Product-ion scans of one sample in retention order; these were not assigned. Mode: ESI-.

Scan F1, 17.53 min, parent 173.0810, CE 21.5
59.012 7
83.049 4
99.925 20
100.933 3
111.080 51
115.919 13
116.927 20
129.091 7
129.878 20
164.190 4
173.081 100

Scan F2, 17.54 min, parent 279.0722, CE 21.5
129.018 100
173.008 35

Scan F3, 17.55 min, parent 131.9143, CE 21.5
70.921 5
70.925 2
99.924 7
100.932 6
115.919 100

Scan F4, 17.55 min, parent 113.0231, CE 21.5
59.049 1
68.994 100

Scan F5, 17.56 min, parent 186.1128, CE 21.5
89.121 2
125.096 55
139.888 3
141.904 5
142.897 15
158.892 22
186.113 100

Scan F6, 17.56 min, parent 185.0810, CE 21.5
71.007 5
99.924 4
105.104 4
123.080 5
125.096 17
127.888 6
139.889 6
140.899 61
141.091 44
151.902 4
156.894 100
185.081 35

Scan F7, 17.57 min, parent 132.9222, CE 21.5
100.932 7
115.919 100
116.920 4
116.927 1
132.922 20

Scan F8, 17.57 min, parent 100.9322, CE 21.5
70.237 2
100.932 100

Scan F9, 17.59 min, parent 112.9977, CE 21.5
59.049 1
68.994 100

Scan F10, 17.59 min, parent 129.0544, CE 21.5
84.984 24
85.028 75
99.924 100
129.054 47

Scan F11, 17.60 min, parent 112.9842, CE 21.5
59.049 1
68.994 100
112.984 10

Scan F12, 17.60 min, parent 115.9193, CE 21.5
99.924 12
115.919 100

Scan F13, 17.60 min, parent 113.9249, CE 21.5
57.033 1
59.049 3
68.994 53
69.998 52
97.930 10
113.925 100

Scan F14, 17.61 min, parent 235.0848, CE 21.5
90.932 47
103.919 36
106.927 24
116.042 12
128.984 16
140.880 13
145.015 100
146.958 52
173.011 23
189.814 14
202.939 39

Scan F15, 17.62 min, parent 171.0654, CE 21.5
109.064 12
127.075 100
127.112 20
171.065 52

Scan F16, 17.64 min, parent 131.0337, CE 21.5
85.064 18
87.044 36
99.924 31
105.021 6
107.989 5
113.925 100
131.033 20

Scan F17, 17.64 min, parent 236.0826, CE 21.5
67.941 7
91.930 20
97.861 7
103.919 24
114.971 7
135.993 13
145.930 10
151.074 8
174.009 22
176.024 73
178.040 100
203.941 16
204.940 19
236.084 18

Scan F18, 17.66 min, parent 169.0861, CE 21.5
70.923 14
70.927 6
71.012 4
71.049 6
83.049 4
97.064 7
123.080 5
125.060 7
125.096 100
143.107 3
169.086 46

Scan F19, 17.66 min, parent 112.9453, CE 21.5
59.049 1
68.994 100

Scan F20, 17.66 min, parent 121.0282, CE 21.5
68.953 72
100.925 3
121.028 100

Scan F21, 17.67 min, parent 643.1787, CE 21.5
100.932 23
115.919 49
158.975 100
220.918 4
297.771 4

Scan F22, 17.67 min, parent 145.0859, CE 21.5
83.049 4
99.080 2
99.925 7
100.932 70
101.059 5
101.932 7
115.919 100
116.919 13
116.927 6
145.085 2

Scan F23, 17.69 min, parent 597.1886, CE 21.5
71.044 17
100.926 3
100.932 19
112.984 16
115.919 42
139.835 3
158.975 100
183.229 3
256.051 3
351.320 4
494.322 3

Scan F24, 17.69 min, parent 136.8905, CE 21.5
93.033 19
136.890 100

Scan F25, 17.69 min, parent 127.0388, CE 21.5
58.062 17
60.015 14
70.061 100
70.066 40
83.049 33
127.039 23

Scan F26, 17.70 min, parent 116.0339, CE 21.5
70.866 8
99.924 100

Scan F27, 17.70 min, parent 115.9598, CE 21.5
99.924 100

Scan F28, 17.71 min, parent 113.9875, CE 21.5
57.033 3
57.968 2
59.049 3
61.023 2
68.994 100
69.998 92
70.028 2
97.930 24
113.988 22

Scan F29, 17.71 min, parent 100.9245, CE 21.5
83.929 2
100.925 100

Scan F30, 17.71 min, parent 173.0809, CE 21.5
59.012 4
99.924 11
100.932 6
111.080 62
115.919 13
116.927 13
125.927 3
127.111 4
129.054 3
129.091 4
129.878 17
162.950 2
173.081 100

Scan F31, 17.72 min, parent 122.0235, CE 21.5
81.965 7
94.028 34
95.012 8
122.023 100

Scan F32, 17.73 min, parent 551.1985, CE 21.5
55.901 2
61.959 2
68.994 13
112.984 100
193.027 2
223.045 2

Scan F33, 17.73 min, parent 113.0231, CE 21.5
59.049 1
68.994 100

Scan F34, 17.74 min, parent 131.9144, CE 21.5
99.924 8
100.030 1
100.932 6
115.919 100

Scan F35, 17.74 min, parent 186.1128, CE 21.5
71.010 10
125.096 63
127.888 3
141.904 3
142.897 13
146.906 2
155.089 2
158.892 20
163.020 2
186.113 100

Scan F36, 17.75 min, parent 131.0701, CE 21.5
50.936 4
55.930 4
59.012 4
69.006 51
69.010 81
78.006 5
85.028 5
85.064 19
87.044 38
99.924 36
113.925 100
131.070 29

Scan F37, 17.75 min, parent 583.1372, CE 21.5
70.034 10
98.948 20
100.932 14
115.919 73
144.922 100
182.074 14
359.187 13
381.303 15

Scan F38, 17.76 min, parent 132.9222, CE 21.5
100.932 8
115.919 100
116.919 4
116.927 1
132.922 21

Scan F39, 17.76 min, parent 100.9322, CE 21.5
99.924 29
100.898 1
100.925 31
100.932 100

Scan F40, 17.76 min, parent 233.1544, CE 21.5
75.956 1
83.049 1
176.942 1
200.938 1
201.941 1
219.032 3
233.154 100

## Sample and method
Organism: Solanum lycopersicum
Instrument: Thermo Q Exactive Plus Orbitrap
Material: roots
Method: C30 reversed phase, negative mode
Extract: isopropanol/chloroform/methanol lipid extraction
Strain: Moneymaker
Treatment: hypoxia (48 h waterlogging)
Sample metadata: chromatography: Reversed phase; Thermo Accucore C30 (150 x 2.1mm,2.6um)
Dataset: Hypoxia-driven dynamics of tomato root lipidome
